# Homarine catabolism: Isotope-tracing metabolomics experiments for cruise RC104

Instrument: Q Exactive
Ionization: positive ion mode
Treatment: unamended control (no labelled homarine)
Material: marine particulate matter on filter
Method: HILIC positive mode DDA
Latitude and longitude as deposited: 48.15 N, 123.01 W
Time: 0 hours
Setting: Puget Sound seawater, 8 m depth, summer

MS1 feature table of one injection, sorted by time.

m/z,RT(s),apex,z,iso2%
220.0930,571,1.2e4,-,-
164.0533,571,1.1e4,-,-
186.1851,571,8.7e3,-,-
303.9363,571,8.6e3,-,-
137.1073,571,7.3e3,-,-
181.1626,571,6.9e3,-,-
117.0677,573,1.1e4,-,-
263.1600,573,1.1e4,-,-
199.9976,573,9.8e3,-,-
213.0941,573,9.6e3,-,-
107.0899,573,9.0e3,-,-
94.0527,573,7.2e3,-,-
198.9969,574,2.7e4,-,-
200.9942,574,1.9e4,-,-
214.9744,574,1.3e4,-,-
143.0301,574,1.2e4,-,-
116.0787,574,1.2e4,-,-
212.0740,574,8.7e3,-,-
226.1800,574,7.9e3,-,-
182.1175,574,7.5e3,-,-
256.9873,574,7.4e3,-,-
192.1746,574,6.8e3,-,-
71.0691,576,1.4e4,-,-
80.9484,576,1.1e4,-,-
112.0620,576,1.0e4,-,-
354.0883,576,9.1e3,-,-
286.9763,576,7.9e3,-,-
142.0036,576,7.5e3,-,-
95.0495,577,2.3e4,-,-
146.0923,577,1.6e4,-,-
339.2751,577,1.2e4,-,-
244.9122,577,9.8e3,-,-
150.0266,577,6.8e3,-,-
140.0106,577,6.8e3,-,-
239.9567,578,2.8e4,-,-
344.2541,578,2.6e4,-,-
292.2304,578,2.2e4,-,-
217.0887,578,1.6e4,-,-
144.1382,578,1.3e4,-,-
159.0303,578,1.0e4,-,-
338.8346,578,8.5e3,-,-
156.1018,580,2.5e4,-,-
237.9590,580,1.8e4,-,-
172.1524,580,1.2e4,-,-
186.1124,580,1.2e4,-,-
247.1003,580,9.1e3,-,-
127.0503,580,8.0e3,-,-
240.0228,581,1.6e4,-,-
241.9540,581,1.3e4,-,-
184.1331,581,9.2e3,-,-
263.9098,581,7.1e3,-,-
333.8790,584,1.2e4,-,-
205.0403,584,1.0e4,-,-
242.9143,584,8.4e3,-,-
251.9332,584,7.6e3,-,-
157.9385,584,6.6e3,-,-
203.0431,585,1.7e4,-,-
76.0763,585,8.1e3,-,-
112.0997,585,7.4e3,-,-
83.0657,586,1.1e4,-,-
208.1331,586,6.7e3,-,-
303.1547,588,2.6e4,-,-
133.0987,588,1.9e4,-,-
152.0739,588,1.8e4,-,-
146.1061,588,9.2e3,-,-
93.0219,588,8.3e3,-,-
214.9427,588,6.5e3,-,-
182.0940,589,3.5e4,-,-
74.0328,589,9.0e3,-,-
206.0846,589,8.6e3,-,-
242.1385,591,1.5e4,-,-
77.0392,591,9.1e3,-,-
305.2066,592,1.6e4,-,-
132.4951,592,1.5e4,-,-
296.8819,592,1.1e4,-,-
288.9329,592,8.9e3,-,-
252.9036,592,8.6e3,-,-
173.1284,592,7.9e3,-,-
114.9867,592,6.9e3,-,-
142.0097,593,1.4e4,-,-
135.1015,593,9.6e3,-,-
65.0267,593,9.2e3,-,-
142.1225,593,9.1e3,-,-
83.5364,593,9.1e3,-,-
74.5311,593,9.0e3,-,-
757.0160,594,3.2e4,-,-
317.1704,594,2.4e4,-,-
218.1497,594,1.5e4,-,-
303.9030,594,1.0e4,-,-
263.9322,594,9.9e3,-,-
277.9526,594,9.6e3,-,-
304.2477,594,9.4e3,-,-
250.9065,594,6.8e3,-,-
759.0132,596,3.2e4,-,-
755.0191,596,2.4e4,-,-
170.0480,596,2.0e4,-,-
335.8764,596,1.2e4,-,-
536.1647,596,1.1e4,-,-
195.1211,596,9.8e3,-,-
199.0044,596,9.2e3,-,-
